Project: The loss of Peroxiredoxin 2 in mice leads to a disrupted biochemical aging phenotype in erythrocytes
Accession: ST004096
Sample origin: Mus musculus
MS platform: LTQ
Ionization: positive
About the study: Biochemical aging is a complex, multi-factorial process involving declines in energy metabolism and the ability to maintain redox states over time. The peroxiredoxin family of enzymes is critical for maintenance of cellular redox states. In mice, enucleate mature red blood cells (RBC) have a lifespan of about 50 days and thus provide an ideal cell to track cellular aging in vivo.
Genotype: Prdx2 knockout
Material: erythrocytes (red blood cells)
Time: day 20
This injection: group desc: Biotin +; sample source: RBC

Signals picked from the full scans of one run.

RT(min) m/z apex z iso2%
5.10 508.2 7.5e3 - -
5.10 750.3 7.2e3 - -
5.11 335.2 4.3e4 - -
5.11 425.6 4.2e4 - -
5.11 415.3 3.3e4 - -
5.11 782.6 3.1e4 - -
5.11 798.5 2.3e4 - -
5.11 800.6 2.1e4 1 -
5.11 799.8 2.0e4 - -
5.11 570.2 1.8e4 - -
5.11 770.7 1.7e4 - -
5.11 644.0 1.6e4 - -
5.11 651.5 1.6e4 - -
5.11 904.1 1.4e4 - -
5.11 768.4 1.4e4 - -
5.11 714.8 1.2e4 - -
5.11 818.6 9.3e3 - -
5.12 399.3 5.8e4 - -
5.12 358.3 5.6e4 - -
5.12 310.2 4.5e4 - -
5.12 459.1 4.4e4 - -
5.12 273.2 4.2e4 - -
5.12 312.4 4.0e4 - -
5.12 458.1 3.2e4 - -
5.12 393.3 2.5e4 - -
5.12 553.1 2.3e4 - -
5.12 444.2 1.8e4 - -
5.12 308.2 1.7e4 - -
5.12 702.3 1.4e4 - -
5.12 640.7 1.3e4 - -
5.12 462.1 1.2e4 - -
5.12 463.3 1.0e4 - -
5.12 622.7 9.5e3 - -
5.12 834.5 4.2e4 - -
5.12 408.5 2.7e4 - -
5.12 704.4 2.6e4 - -
5.12 663.5 2.4e4 - -
5.12 295.2 2.1e4 - -
5.12 353.1 1.8e4 - -
5.12 452.3 1.6e4 - -
